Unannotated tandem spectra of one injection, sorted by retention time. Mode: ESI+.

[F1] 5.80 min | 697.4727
#m/z|intensity
85.0988|11
89.0549|51
117.0884|20
133.0839|100
144.0737|34
166.0882|32
177.1097|61
188.1029|52
210.1165|29
221.1389|22
232.1279|32
254.1420|27
265.1643|26
276.1564|35
314.2439|23
336.2561|27
341.3358|11
358.2725|26
377.2127|23
380.2895|16
421.2445|14
571.3289|11
571.8303|15
694.4361|79
694.9400|83
695.4394|32
695.9399|15
697.4731|60

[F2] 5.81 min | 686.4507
#m/z|intensity
89.0545|1
133.0826|2
166.0878|1
177.1107|1
221.1380|1
675.4601|1
675.9595|1
683.9720|7
684.4744|5
686.4503|100

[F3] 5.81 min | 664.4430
#m/z|intensity
89.0552|3
117.0887|1
133.0834|5
155.0968|1
166.0884|1
177.1108|3
199.1250|1
221.1382|2
243.1507|1
265.1651|1
385.3683|1
653.4478|1
653.9505|1
661.9602|3
662.4590|3
664.4366|100

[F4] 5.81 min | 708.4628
#m/z|intensity
89.0560|2
131.0690|1
133.0837|2
144.0745|1
166.0874|1
177.1100|2
188.1006|1
210.1162|1
232.1304|1
254.1436|1
276.1555|1
341.3441|1
377.2157|1
402.2993|1
402.8012|1
664.4405|1
675.4562|2
675.9620|2
676.4644|1
697.4730|1
697.9738|1
705.9834|5
706.4880|4
708.4632|100

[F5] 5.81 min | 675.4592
#m/z|intensity
89.0548|77
117.0876|30
133.0831|100
144.0734|51
166.0886|60
177.1102|67
188.1031|54
210.1149|50
221.1387|42
232.1291|49
254.1432|44
265.1616|14
276.1565|20
298.1665|21
314.2427|19
336.2592|17
341.3454|15
358.2711|21
377.2156|21
380.2817|21
421.2417|37
549.3166|18
549.8182|15
672.4205|76
672.9281|61
673.4249|35
673.4932|15
675.4570|55

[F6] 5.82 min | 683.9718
#m/z|intensity
85.0967|6
89.0556|21
133.0835|29
144.0743|7
166.0904|12
177.1099|19
188.1034|16
199.1255|7
210.1160|10
221.1360|7
232.1304|5
254.1425|7
276.1558|9
298.1689|5
336.2560|5
341.3443|5
358.2707|4
377.2137|6
421.2432|5
549.3185|6
653.4447|16
653.9432|8
654.4500|9
675.4605|10
675.9604|12
676.4581|6
681.5056|5
683.9725|100

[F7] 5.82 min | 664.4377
#m/z|intensity
89.0554|1
133.0837|1
177.1107|1
221.1394|1
653.4442|1
653.9471|1
661.9598|6
662.4602|4
664.4377|100

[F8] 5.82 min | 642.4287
#m/z|intensity
89.0554|2
124.0767|1
133.0836|4
146.0921|1
155.0974|1
177.1109|3
199.1245|1
221.1380|2
243.1509|1
265.1659|1
631.4323|1
631.9328|1
639.9474|3
640.4473|2
642.4241|100

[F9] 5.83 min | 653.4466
#m/z|intensity
89.0556|90
117.0868|18
133.0829|100
144.0739|46
166.0887|50
177.1110|69
188.1015|56
210.1143|57
221.1366|30
232.1292|40
254.1422|38
276.1553|34
298.1680|14
314.2453|21
333.1905|15
336.2605|33
336.7562|15
341.3440|20
358.2723|25
377.2136|16
380.2847|22
527.3055|20
527.8016|18
650.4106|73
650.9116|44
651.4128|21
651.9138|15
653.4454|42

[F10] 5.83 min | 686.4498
#m/z|intensity
89.0565|2
117.0896|1
133.0849|2
144.0747|2
166.0866|1
175.0928|1
177.1117|2
188.1039|2
210.1153|1
221.1377|1
227.1296|1
232.1303|1
254.1444|2
276.1566|1
358.2741|1
421.2426|1
527.8150|1
642.4222|1
642.9239|1
653.4403|2
653.9523|2
654.4460|1
675.4563|1
675.9616|1
683.9727|6
684.4716|4
684.5709|1
686.4503|100

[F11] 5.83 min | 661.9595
#m/z|intensity
85.0964|4
89.0546|17
117.0866|5
133.0832|37
144.0754|7
155.0981|6
166.0880|16
177.1108|20
188.1015|12
210.1161|11
221.1353|10
232.1288|7
254.1436|6
276.1534|8
297.3154|5
320.1822|5
341.3418|7
358.2694|5
377.2139|5
505.3018|5
527.3029|5
631.4302|15
631.9335|16
632.4316|6
653.4487|20
653.9485|13
659.4895|8
661.9592|100

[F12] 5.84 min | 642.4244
#m/z|intensity
89.0549|1
133.0831|1
177.1115|1
188.1034|1
210.1157|1
221.1370|1
609.4208|1
631.4294|1
631.9359|1
639.9470|5
640.4478|4
642.4240|100

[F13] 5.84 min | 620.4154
#m/z|intensity
89.0553|2
102.0641|1
133.0837|3
155.0967|1
177.1107|3
199.1243|1
221.1373|2
243.1499|1
265.1652|1
477.9886|1
540.0060|2
558.0148|1
609.4213|1
609.9247|1
617.9327|2
618.4351|2
620.4111|100

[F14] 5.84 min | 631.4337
#m/z|intensity
85.0963|19
89.0552|78
97.0957|13
117.0861|16
133.0831|100
144.0755|40
155.0959|13
166.0893|52
177.1102|76
188.1019|61
210.1158|57
221.1369|28
232.1299|44
253.2897|16
254.1412|40
276.1544|37
298.1695|15
333.1867|14
336.2580|22
358.2713|18
377.2162|18
421.2425|21
505.2937|16
505.7897|16
613.3394|13
628.3945|49
628.8989|32
631.4348|42

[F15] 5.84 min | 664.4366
#m/z|intensity
89.0549|2
117.0896|1
133.0823|2
144.0735|2
166.0881|2
177.1109|2
188.1021|3
210.1148|1
221.1381|1
232.1326|1
254.1423|1
276.1567|1
298.1734|1
341.3427|1
358.2708|1
385.3686|1
505.2935|1
505.7917|1
620.4091|1
620.8925|1
631.4337|4
631.9352|1
632.4380|1
653.4430|1
653.9522|1
661.9606|5
662.4653|4
664.4370|100

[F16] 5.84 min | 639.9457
#m/z|intensity
89.0548|28
117.0881|6
133.0844|32
144.0737|16
166.0879|22
177.1108|29
188.1022|14
210.1164|15
221.1365|9
232.1286|15
243.1526|6
254.1476|6
276.1565|11
298.1699|7
336.2542|6
341.3422|7
358.2752|6
377.2141|7
483.2830|8
483.7773|9
505.7920|6
609.4218|20
609.9208|18
610.4230|9
613.3372|7
631.4310|34
631.9339|13
639.9462|100

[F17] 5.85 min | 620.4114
#m/z|intensity
89.0553|1
133.0829|1
166.0880|1
177.1107|1
188.1027|1
210.1161|1
221.1371|1
477.9884|1
540.0066|2
558.0156|1
609.4177|1
609.9232|1
617.9335|3
618.4379|3
620.4109|100

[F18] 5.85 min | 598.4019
#m/z|intensity
89.0550|3
124.0789|1
133.0834|4
146.0916|1
155.0971|1
177.1104|4
199.1248|1
221.1378|2
243.1505|1
265.1644|1
587.4019|1
587.9072|1
595.9205|2
596.4200|2
598.3981|100

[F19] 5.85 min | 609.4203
#m/z|intensity
85.0974|16
89.0553|100
99.1140|8
133.0833|91
144.0750|52
166.0890|46
177.1115|54
188.1031|56
210.1142|44
221.1364|16
232.1293|31
254.1429|38
265.1650|8
276.1558|19
314.2453|11
333.1892|10
336.2615|8
341.3415|11
358.2725|13
377.2169|20
380.2817|11
421.2398|14
483.2795|17
569.3173|8
606.3796|30
606.8871|21
607.3912|9
609.4180|31

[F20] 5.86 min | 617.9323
#m/z|intensity
89.0558|45
117.0880|10
133.0831|46
144.0742|24
166.0880|28
177.1109|26
188.1034|30
210.1149|10
221.1395|15
232.1305|21
254.1412|23
336.7614|10
341.3419|9
393.9694|11
421.2383|9
475.9932|14
477.9866|13
483.2770|14
515.3547|13
540.0058|45
558.0173|16
587.4109|29
587.9135|14
609.4218|40
609.9222|30
610.4270|16
615.4488|11
617.9359|100

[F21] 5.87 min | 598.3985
#m/z|intensity
89.0548|1
133.0830|2
166.0887|1
177.1110|1
199.1247|1
210.1150|1
221.1387|1
587.4073|1
587.9088|1
595.9205|3
596.4206|2
598.3978|100

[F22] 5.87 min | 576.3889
#m/z|intensity
85.0956|1
89.0552|4
124.0775|1
133.0828|5
146.0909|1
155.0980|2
177.1105|4
188.1015|1
199.1244|2
221.1384|2
243.1528|1
565.3946|1
565.8953|1
573.9051|2
574.4086|1
576.3851|100

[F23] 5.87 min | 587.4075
#m/z|intensity
85.0975|16
89.0553|100
127.1451|11
133.0826|94
144.0749|52
166.0888|63
177.1107|55
188.1016|68
199.1268|11
210.1155|43
221.1381|20
232.1284|38
254.1430|31
265.1635|14
276.1556|19
314.2471|13
333.1873|12
336.2566|17
336.7596|11
341.3428|10
377.2159|17
380.2811|11
461.2667|38
461.7632|13
584.3735|26
584.8748|23
585.3765|12
587.4122|37

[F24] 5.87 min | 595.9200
#m/z|intensity
85.0969|14
89.0547|37
133.0829|51
144.0745|24
166.0898|33
177.1114|41
188.1006|35
210.1148|23
221.1391|18
232.1284|22
254.1452|22
276.1508|15
298.1681|13
336.2603|10
341.3431|12
385.3695|8
421.2430|9
439.2519|28
461.2666|16
565.3917|36
565.8961|37
587.4094|58
587.9092|32
588.4120|23
595.9198|100

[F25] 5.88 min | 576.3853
#m/z|intensity
89.0551|1
133.0829|2
155.0971|1
166.0884|1
177.1111|2
188.1001|1
210.1152|1
221.1386|1
565.3952|1
565.8975|1
573.9098|2
574.4084|2
576.3850|100

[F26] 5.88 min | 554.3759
#m/z|intensity
85.0973|1
87.0405|1
89.0553|4
102.0639|1
124.0784|1
133.0834|5
146.0929|1
155.0979|1
177.1106|4
199.1248|1
221.1375|2
243.1517|1
265.1655|1
543.3788|1
543.8817|1
551.8951|1
552.3972|1
554.3719|100

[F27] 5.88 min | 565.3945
#m/z|intensity
85.0960|19
89.0547|90
97.0970|12
117.0864|12
133.0827|100
144.0747|60
166.0888|76
177.1102|54
188.1012|66
199.1244|11
210.1151|52
221.1393|21
232.1306|52
243.1504|13
254.1407|28
276.1537|15
314.2434|15
333.1853|10
336.2582|19
358.2684|16
377.2167|18
421.2370|17
439.2526|27
439.7573|17
562.3550|24
562.8576|19
563.4240|10
565.3929|21

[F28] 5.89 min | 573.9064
#m/z|intensity
85.0959|14
89.0550|70
99.1136|13
117.0882|20
133.0834|80
144.0745|16
166.0880|71
177.1110|81
188.1024|46
210.1152|30
221.1399|21
232.1294|34
254.1438|36
276.1567|13
314.2501|15
358.2740|17
417.2409|30
417.7410|23
439.2538|32
439.7564|14
471.3362|14
543.3795|37
543.8868|23
544.3794|12
565.3929|69
565.8972|57
566.3967|15
573.9060|100

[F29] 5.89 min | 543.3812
#m/z|intensity
85.0965|15
89.0552|100
97.0972|8
111.1140|7
117.0887|6
133.0831|67
144.0742|46
166.0881|64
177.1106|41
188.1026|64
210.1162|54
221.1374|13
232.1295|54
254.1421|33
265.1656|9
276.1554|20
314.2458|9
314.7443|8
333.1889|10
358.2714|7
377.2142|16
417.2411|38
417.7433|20
419.2287|7
421.2384|16
525.2886|18
543.3817|22

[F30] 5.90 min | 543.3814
#m/z|intensity
85.0957|23
89.0553|88
99.1125|15
113.1291|9
133.0837|88
144.0753|60
166.0886|100
177.1106|54
188.1024|67
210.1144|58
221.1369|15
232.1293|43
254.1457|34
276.1579|19
333.1890|16
336.2557|18
341.3401|10
358.2687|8
377.2144|18
406.2566|9
417.2407|34
417.7401|12
419.2236|10
421.2364|9
525.2875|12
540.3463|11
541.3422|8
543.3812|16

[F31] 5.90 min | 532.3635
#m/z|intensity
80.0488|1
85.0965|1
89.0551|4
102.0630|1
124.0774|1
133.0833|6
146.0918|1
155.0972|2
166.0879|1
177.1112|4
188.1020|1
199.1239|1
221.1381|2
243.1512|1
395.2284|1
406.2481|1
521.3645|1
521.8687|1
529.8806|1
532.3591|100

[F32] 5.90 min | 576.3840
#m/z|intensity
89.0552|2
133.0827|3
144.0736|2
166.0896|1
177.1116|1
179.1454|1
188.1021|1
210.1147|2
232.1314|1
254.1399|1
276.1533|1
277.2147|1
295.2231|1
298.1699|1
380.2836|1
417.2405|2
417.7413|1
439.2552|1
543.3773|2
543.8817|1
544.3779|1
550.3246|1
565.3965|1
565.8915|1
569.3137|1
573.9099|2
574.4021|1
576.3857|100

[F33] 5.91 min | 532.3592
#m/z|intensity
89.0551|1
133.0829|2
155.0968|1
166.0875|1
177.1106|2
188.1027|1
199.1245|1
210.1151|1
221.1364|1
395.2318|1
521.3680|1
521.8679|1
530.3850|1
532.3594|100

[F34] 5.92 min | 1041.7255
#m/z|intensity
977.7206|1
1037.7754|2
1038.7770|1
1041.7257|100

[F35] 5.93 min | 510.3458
#m/z|intensity
89.0549|3
124.0760|1
133.0828|3
155.0982|1
166.0885|1
177.1099|2
188.1023|1
210.1181|1
221.1398|1
373.2156|1
481.2633|1
499.3521|1
499.8509|1
508.5809|4
510.3458|100

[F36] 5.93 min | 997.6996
#m/z|intensity
993.7492|2
994.7551|1
997.6995|100

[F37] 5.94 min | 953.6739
#m/z|intensity
949.7222|2
950.7243|1
953.6740|100

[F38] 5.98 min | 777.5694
#m/z|intensity
773.6113|1
777.5699|100

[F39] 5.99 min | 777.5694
#m/z|intensity
773.6193|1
777.5696|100

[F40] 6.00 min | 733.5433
#m/z|intensity
733.5433|100

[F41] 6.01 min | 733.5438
#m/z|intensity
733.5435|100

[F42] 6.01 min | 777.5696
#m/z|intensity
773.6131|1
777.5699|100

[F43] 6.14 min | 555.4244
#m/z|intensity
86.1005|2
89.0549|4
95.0457|2
137.0840|2
155.1091|2
162.1227|2
167.0910|2
189.1153|2
199.1320|2
222.0458|2
261.1341|2
269.0620|2
277.2220|2
279.2353|2
295.2289|2
309.2397|2
325.2962|2
392.3154|2
462.8356|2
465.3037|2
538.4039|2
538.4611|2
552.3676|2
552.4984|2
553.2513|2
553.3658|2
553.4431|4
555.4209|100

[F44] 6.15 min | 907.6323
#m/z|intensity
133.0971|2
167.1016|1
173.0836|1
173.1263|1
228.9968|1
231.1744|1
233.1227|1
236.1663|1
309.2812|1
337.1208|2
365.1368|1
441.2926|1
497.2599|1
545.5018|1
591.4665|1
789.9039|1
797.0192|2
830.6289|1
845.5824|1
903.5562|2
903.6989|3
904.0952|1
904.5607|1
904.6322|2
904.6811|2
905.5989|3
905.6803|3
907.6322|100

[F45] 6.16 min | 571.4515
#m/z|intensity
80.9426|2
81.0268|3
82.0314|2
139.1282|2
157.0799|1
174.1562|2
183.1008|2
187.1275|1
191.0929|2
251.1297|2
253.0588|2
263.2211|1
273.1454|2
295.2422|2
317.1718|10
318.1830|2
396.3693|2
423.3531|4
424.3786|2
426.3896|1
433.2809|1
437.0971|2
440.2285|2
534.5200|1
537.1075|2
569.3818|2
569.4385|31
571.4543|100

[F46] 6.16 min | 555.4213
#m/z|intensity
85.0968|5
118.0400|4
119.0470|5
150.1295|5
160.0720|4
173.1469|6
228.1762|5
263.1298|4
267.1610|4
277.2137|7
295.2279|4
333.3011|4
341.3115|4
363.3352|5
471.3764|5
488.3674|4
527.3057|4
536.4619|7
539.4327|4
552.3870|4
552.4387|5
552.4816|8
553.0688|4
553.3615|7
553.4142|8
553.4451|14
553.5044|5
555.4232|100

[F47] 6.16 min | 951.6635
#m/z|intensity
93.0651|50
141.1658|100
175.1460|64
181.1311|84
207.1209|52
239.0815|52
269.0604|50
291.1718|70
325.2643|61
371.1018|50
420.2761|59
424.7612|59
477.3165|59
480.2871|50
481.3227|50
596.9131|80
614.4153|73
620.8450|48
671.5007|50
685.5033|75
897.5427|89
900.6371|73
912.2661|52
935.6469|52
937.0225|50
947.7411|77
948.6548|55
949.6780|64

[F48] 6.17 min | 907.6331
#m/z|intensity
87.0427|2
193.1357|1
211.1512|1
218.9883|1
251.1479|1
254.1803|1
283.2500|1
303.2463|1
397.7819|1
431.2318|1
433.2975|1
456.3632|1
493.2519|1
563.3747|1
591.4705|1
628.4254|1
697.5259|1
884.5223|1
888.4299|1
903.6792|4
903.7424|1
904.6021|1
904.6626|4
904.7144|2
905.5771|1
905.6172|1
905.6821|2
907.6326|100

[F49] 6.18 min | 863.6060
#m/z|intensity
99.1147|1
133.0848|1
166.1281|1
169.0836|1
175.1288|2
177.1639|1
220.1299|1
282.2086|1
375.2304|1
385.1928|1
444.2941|1
467.8157|1
495.3842|1
519.3992|1
563.4152|1
617.5255|1
695.4459|1
859.5641|1
859.6500|2
860.5131|1
860.5641|1
860.5991|2
860.6573|2
860.9421|2
861.2452|1
861.5944|2
861.6639|1
863.6042|100

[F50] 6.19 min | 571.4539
#m/z|intensity
135.0899|1
153.0055|1
157.0876|2
165.0807|1
189.1707|1
198.1310|1
201.1229|1
261.1608|1
281.2625|1
287.2180|1
297.2019|1
312.3001|2
319.0440|1
383.3335|1
395.3710|2
421.2344|1
423.3593|12
424.3657|2
427.3627|2
427.9869|1
464.9470|1
485.3499|1
527.2772|1
553.4591|1
568.4606|2
568.5076|2
569.4384|6
571.4532|100

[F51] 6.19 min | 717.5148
#m/z|intensity
99.0767|4
117.9543|4
144.1061|3
183.2072|5
204.1540|3
233.0780|5
264.2332|4
325.2774|3
343.2780|3
399.2925|4
437.2515|3
514.9670|3
526.4626|4
557.1434|3
633.5895|3
643.4652|4
645.4760|3
646.0140|4
659.4611|3
671.5259|3
714.5121|6
714.6143|7
715.3135|4
715.4771|18
715.5345|39
715.6140|7
715.9622|4
717.5137|100

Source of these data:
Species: Homo sapiens
Mass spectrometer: maXis
Clinical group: healthy
Material: skin
Dataset: DrugMetabolism
